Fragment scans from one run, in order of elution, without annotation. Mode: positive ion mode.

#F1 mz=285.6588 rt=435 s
104.1079 [33]
118.9215 [26]
154.9407 [25]
184.0723 [99]
217.9884 [28]
223.0034 [26]
229.9869 [45]
246.0098 [26]
277.1307 [35]
277.1545 [100]

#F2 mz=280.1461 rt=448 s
86.0944 [55]
118.9232 [47]
136.9296 [58]
154.9419 [43]
158.0372 [64]
172.9532 [83]
184.0724 [69]
190.9658 [53]
228.9815 [100]
240.1056 [68]

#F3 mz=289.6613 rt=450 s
86.0981 [26]
93.0706 [27]
104.1108 [28]
172.9541 [22]
184.0721 [79]
237.9920 [23]
240.1000 [100]
240.9650 [25]
256.0057 [52]
276.0442 [22]

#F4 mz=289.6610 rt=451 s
81.0693 [34]
95.0849 [28]
104.1048 [31]
112.9887 [22]
184.0726 [91]
240.1007 [100]
252.9523 [25]
256.0037 [80]
265.2538 [26]
274.0125 [36]

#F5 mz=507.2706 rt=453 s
125.0016 [18]
176.9944 [11]
184.0728 [56]
185.0781 [9]
195.0015 [9]
313.2737 [17]
365.3065 [22]
496.1910 [6]
505.3128 [7]
507.2716 [100]

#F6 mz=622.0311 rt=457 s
187.0471 [5]
245.9391 [6]
254.9411 [5]
353.2851 [5]
475.9948 [6]
485.5756 [5]
540.0272 [8]
619.3143 [5]
620.3710 [5]
622.0348 [100]

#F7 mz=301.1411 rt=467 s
155.0166 [8]
228.9333 [8]
239.9982 [15]
255.2447 [9]
266.9760 [8]
278.1465 [8]
281.1889 [9]
283.2478 [11]
289.1575 [9]
301.1437 [100]

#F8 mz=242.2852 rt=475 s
85.1009 [5]
115.0383 [6]
116.9868 [6]
179.0368 [5]
179.9850 [5]
185.0488 [4]
186.9749 [6]
211.0284 [5]
215.0024 [6]
242.2875 [100]

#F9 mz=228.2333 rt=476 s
86.1067 [4]
88.0749 [4]
126.1004 [5]
149.0110 [5]
162.9935 [5]
186.1062 [10]
186.9531 [5]
202.9693 [5]
204.9266 [5]
228.2332 [100]

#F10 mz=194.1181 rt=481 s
114.9811 [9]
121.1024 [9]
130.9967 [11]
135.0458 [38]
154.9280 [7]
157.9654 [6]
166.9866 [12]
179.9821 [12]
192.0085 [11]
194.1214 [100]

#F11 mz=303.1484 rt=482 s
88.0382 [51]
118.9189 [45]
136.9327 [47]
154.9424 [100]
172.9514 [53]
184.0725 [71]
210.9735 [42]
228.9780 [86]
292.1410 [72]
301.1392 [52]

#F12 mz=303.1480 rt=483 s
88.0388 [86]
136.9296 [92]
154.9441 [70]
172.9530 [100]
190.9637 [50]
210.9650 [54]
228.9810 [86]
279.1481 [33]
283.1371 [43]
292.1455 [55]

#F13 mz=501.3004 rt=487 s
154.9433 [19]
290.9365 [15]
341.3054 [26]
342.3095 [14]
461.2678 [100]
462.2643 [23]
470.7674 [15]
479.7855 [31]
485.3505 [22]
501.2959 [62]

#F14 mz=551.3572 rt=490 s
102.0506 [6]
104.1055 [9]
184.0738 [18]
207.9975 [9]
461.2744 [8]
489.2866 [9]
506.3716 [8]
548.2992 [9]
548.3643 [6]
551.3573 [100]

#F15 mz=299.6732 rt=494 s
85.1019 [25]
131.0039 [19]
165.1689 [26]
184.0729 [54]
198.9712 [21]
240.1966 [23]
258.9034 [27]
291.1750 [72]
298.0601 [21]
299.6737 [100]

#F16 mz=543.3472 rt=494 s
104.1067 [33]
198.9649 [12]
228.9792 [12]
341.3051 [22]
477.2255 [14]
487.2791 [100]
488.2810 [14]
501.3242 [11]
524.3718 [14]
543.3466 [91]

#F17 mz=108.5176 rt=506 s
87.0061 [100]
96.0067 [62]
99.0172 [53]
100.0147 [42]

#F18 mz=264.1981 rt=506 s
120.0421 [19]
137.0476 [37]
152.0729 [81]
211.9414 [10]
213.0122 [12]
216.9121 [10]
229.9765 [12]
238.8302 [15]
240.8766 [9]
264.1980 [100]

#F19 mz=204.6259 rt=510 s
114.9835 [22]
131.0022 [20]
149.0119 [49]
167.0239 [30]
184.0346 [10]
184.1158 [20]
184.1481 [9]
193.0836 [13]
193.1171 [100]
202.1245 [41]

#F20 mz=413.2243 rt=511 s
229.0572 [14]
311.1912 [100]
328.3828 [15]
329.2007 [78]
337.2134 [15]
351.2363 [15]
360.3832 [13]
367.2163 [16]
385.2185 [12]
411.2963 [13]

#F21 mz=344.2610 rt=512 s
106.0359 [11]
139.1426 [10]
144.9769 [9]
193.9167 [10]
202.9484 [9]
240.2412 [9]
240.2729 [11]
246.8995 [10]
327.2355 [13]
344.2623 [100]

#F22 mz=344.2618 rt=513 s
84.9651 [11]
87.0272 [23]
170.0161 [11]
240.2666 [24]
282.9705 [13]
283.2657 [13]
307.1258 [13]
308.9023 [13]
328.2350 [14]
344.2637 [100]

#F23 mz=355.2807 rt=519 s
75.0273 [14]
79.0546 [15]
100.9905 [16]
128.0043 [14]
176.9349 [18]
279.1061 [18]
296.1079 [15]
331.2943 [27]
331.3173 [21]
355.2800 [100]

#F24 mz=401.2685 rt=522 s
119.0899 [8]
173.1342 [10]
199.1469 [13]
203.1415 [10]
215.1787 [12]
249.1129 [9]
311.2339 [21]
399.2615 [14]
399.3062 [90]
401.2696 [100]

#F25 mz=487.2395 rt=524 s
244.8767 [10]
261.0579 [7]
277.0783 [8]
367.1967 [100]
368.2072 [8]
431.7320 [8]
441.1707 [9]
441.2306 [33]
442.2360 [10]
487.2412 [18]

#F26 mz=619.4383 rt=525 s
159.1165 [2]
274.9435 [3]
367.1918 [3]
408.0478 [2]
422.2556 [4]
440.4402 [2]
488.1823 [2]
540.0173 [3]
541.0267 [3]
619.4391 [100]

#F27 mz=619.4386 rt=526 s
256.1063 [4]
334.8221 [4]
347.6523 [4]
393.9735 [5]
401.2644 [5]
411.4992 [4]
435.9619 [4]
540.0103 [4]
598.7010 [4]
619.4409 [100]

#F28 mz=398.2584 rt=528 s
131.0013 [7]
133.1000 [6]
149.0121 [8]
181.1086 [6]
209.1194 [20]
218.1261 [5]
287.2377 [5]
343.1943 [12]
361.2077 [7]
398.2596 [100]

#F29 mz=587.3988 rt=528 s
131.0842 [4]
209.1206 [32]
343.1958 [9]
344.1978 [5]
361.2052 [7]
398.2601 [100]
398.7603 [60]
399.2624 [22]
400.2599 [4]
587.3962 [7]

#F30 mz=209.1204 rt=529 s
93.0685 [5]
119.0877 [6]
120.0879 [4]
131.0015 [10]
133.1025 [4]
145.0991 [4]
149.0132 [15]
167.0221 [13]
181.1064 [9]
209.1205 [100]

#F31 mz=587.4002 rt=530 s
130.9986 [6]
209.1200 [27]
218.1229 [9]
255.1489 [5]
343.1906 [11]
344.1947 [7]
361.2015 [9]
398.2582 [100]
398.7592 [60]
399.2594 [8]

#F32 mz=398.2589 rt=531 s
116.9988 [12]
121.1049 [12]
157.1022 [11]
185.0235 [11]
269.2285 [15]
287.2432 [14]
321.3248 [10]
337.6620 [10]
343.1960 [15]
398.2614 [100]

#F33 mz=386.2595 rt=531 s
121.9885 [11]
135.1167 [13]
209.8211 [11]
303.0763 [11]
324.2270 [11]
337.1991 [15]
371.0712 [12]
374.2325 [12]
384.2352 [12]
386.2619 [100]

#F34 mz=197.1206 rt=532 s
79.0530 [12]
105.0693 [21]
107.0842 [16]
119.0811 [16]
131.0032 [49]
149.0121 [100]
153.1342 [16]
154.9698 [17]
167.0225 [75]
197.1182 [16]

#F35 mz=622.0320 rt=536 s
366.1541 [4]
412.7206 [4]
413.9921 [4]
475.9932 [5]
477.0050 [4]
477.9883 [4]
513.7480 [5]
540.0067 [13]
620.4417 [6]
622.0309 [100]

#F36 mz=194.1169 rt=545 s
92.9041 [8]
135.0019 [17]
135.0435 [44]
137.9415 [8]
151.9397 [9]
152.9881 [6]
155.9714 [9]
179.8056 [8]
187.9625 [17]
194.1192 [100]

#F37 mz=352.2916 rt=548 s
166.9935 [15]
184.0737 [100]
209.8872 [13]
221.9597 [20]
256.2622 [14]
259.9983 [12]
264.2668 [36]
265.2750 [35]
343.2824 [56]
350.2670 [13]

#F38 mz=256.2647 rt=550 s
126.0243 [15]
135.1164 [12]
152.9495 [9]
157.9402 [11]
189.9995 [10]
199.1700 [11]
233.9047 [19]
235.9074 [11]
239.1898 [12]
256.2662 [100]

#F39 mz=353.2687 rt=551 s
176.9215 [19]
184.0717 [100]
201.1559 [11]
264.2687 [68]
265.2767 [25]
329.1958 [12]
331.2939 [14]
332.8710 [12]
343.2849 [28]
353.2711 [18]

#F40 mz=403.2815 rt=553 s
139.1104 [6]
184.0738 [12]
264.2487 [5]
287.1225 [5]
287.1532 [7]
298.2779 [9]
307.1813 [6]
390.2519 [10]
390.7565 [10]
403.2825 [100]

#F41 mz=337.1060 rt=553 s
87.0419 [15]
95.0832 [21]
266.9781 [16]
311.1914 [32]
312.1945 [15]
329.2014 [21]
331.2016 [21]
331.8167 [16]
335.2150 [16]
337.1032 [100]

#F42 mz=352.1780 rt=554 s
137.1301 [12]
174.9938 [10]
184.0737 [100]
185.0751 [11]
189.0042 [17]
264.2682 [46]
327.1623 [17]
329.1636 [39]
330.2059 [10]
343.7883 [11]

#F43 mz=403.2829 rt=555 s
115.9639 [11]
134.1058 [8]
184.0726 [14]
251.1140 [11]
311.2000 [10]
356.2152 [9]
380.2598 [11]
399.2937 [11]
401.2863 [14]
403.2812 [100]

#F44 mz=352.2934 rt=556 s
184.0719 [82]
256.2608 [14]
264.2703 [100]
265.2754 [19]
311.1501 [13]
329.2040 [13]
330.1663 [17]
331.1624 [25]
331.2169 [16]
350.2626 [13]

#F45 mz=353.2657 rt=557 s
184.0728 [67]
264.2695 [41]
331.1630 [6]
331.3059 [8]
343.2879 [15]
343.7960 [10]
350.7596 [6]
351.2368 [14]
351.2755 [8]
353.2687 [100]

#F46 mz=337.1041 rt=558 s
89.0582 [11]
240.0651 [10]
258.1225 [10]
297.9082 [10]
306.8850 [9]
331.8704 [9]
333.1173 [10]
333.8965 [11]
335.2498 [13]
337.1041 [100]

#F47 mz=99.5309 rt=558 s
77.9950 [47]
83.0818 [33]
90.9483 [32]
96.0112 [47]
97.0114 [100]
97.0961 [44]
97.1320 [33]
98.0092 [43]

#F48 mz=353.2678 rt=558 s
125.0019 [4]
184.0735 [35]
264.2705 [26]
265.2722 [6]
308.0719 [3]
331.2950 [4]
343.2896 [10]
349.3048 [4]
351.2306 [46]
353.2671 [100]

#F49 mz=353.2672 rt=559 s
184.0741 [34]
264.2690 [15]
265.2719 [4]
331.3093 [6]
343.2865 [16]
343.7881 [7]
351.2305 [97]
353.2663 [100]

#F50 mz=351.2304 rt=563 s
93.0359 [5]
184.0722 [22]
264.2676 [23]
265.1061 [6]
265.2741 [11]
303.1962 [5]
331.2217 [8]
331.3042 [8]
343.2844 [6]
351.2313 [100]

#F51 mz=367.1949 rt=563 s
191.0377 [4]
201.0442 [3]
209.1520 [3]
245.9338 [3]
247.0826 [4]
255.0905 [4]
311.2879 [4]
329.2484 [4]
365.1353 [11]
367.1940 [100]

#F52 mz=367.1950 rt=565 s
151.0570 [22]
192.0431 [16]
212.8458 [16]
240.0099 [18]
264.2666 [16]
329.2602 [20]
337.2373 [18]
362.2625 [19]
365.1366 [34]
367.1919 [100]

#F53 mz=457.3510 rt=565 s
92.9689 [5]
317.1737 [5]
317.6867 [9]
358.1516 [6]
365.3212 [5]
367.2130 [6]
368.2014 [6]
371.1594 [5]
411.7671 [5]
457.3510 [100]

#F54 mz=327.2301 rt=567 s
115.9652 [7]
151.0731 [5]
192.8733 [6]
242.9911 [5]
245.1434 [5]
301.1907 [5]
309.1402 [6]
311.1736 [9]
325.2761 [26]
327.2328 [100]

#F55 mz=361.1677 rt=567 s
142.9814 [24]
153.1244 [17]
155.0021 [19]
169.0045 [21]
209.0139 [25]
211.0275 [18]
223.0282 [18]
305.2437 [22]
359.1652 [40]
361.1688 [100]

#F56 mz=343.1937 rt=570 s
109.1047 [10]
111.0859 [9]
147.1216 [9]
184.0741 [12]
201.0449 [10]
208.1958 [9]
264.2722 [16]
305.2421 [9]
341.3007 [11]
343.1951 [100]

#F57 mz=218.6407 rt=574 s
100.9879 [12]
131.0017 [34]
139.1115 [13]
149.0135 [22]
161.0092 [9]
167.0228 [22]
198.1243 [19]
207.1323 [100]
216.1399 [16]
217.1134 [12]

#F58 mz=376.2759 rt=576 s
83.0845 [19]
134.9890 [20]
198.1268 [29]
223.0413 [30]
244.1477 [35]
265.2612 [32]
297.2747 [21]
338.2068 [29]
340.2248 [28]
376.2766 [100]

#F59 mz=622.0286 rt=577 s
254.9261 [6]
266.9236 [6]
273.9515 [6]
291.9392 [6]
369.2081 [6]
413.9790 [8]
415.9732 [6]
619.3558 [10]
619.9119 [8]
622.0331 [100]

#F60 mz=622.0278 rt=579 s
228.9113 [7]
241.1175 [7]
245.9398 [8]
267.9405 [12]
331.9434 [9]
393.9701 [13]
540.0067 [12]
577.7880 [8]
619.3551 [9]
622.0278 [100]

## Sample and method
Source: Mus musculus
Acquired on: maXis
Material: fetal intestine
Title: CalTech murine model autism study
Keywords: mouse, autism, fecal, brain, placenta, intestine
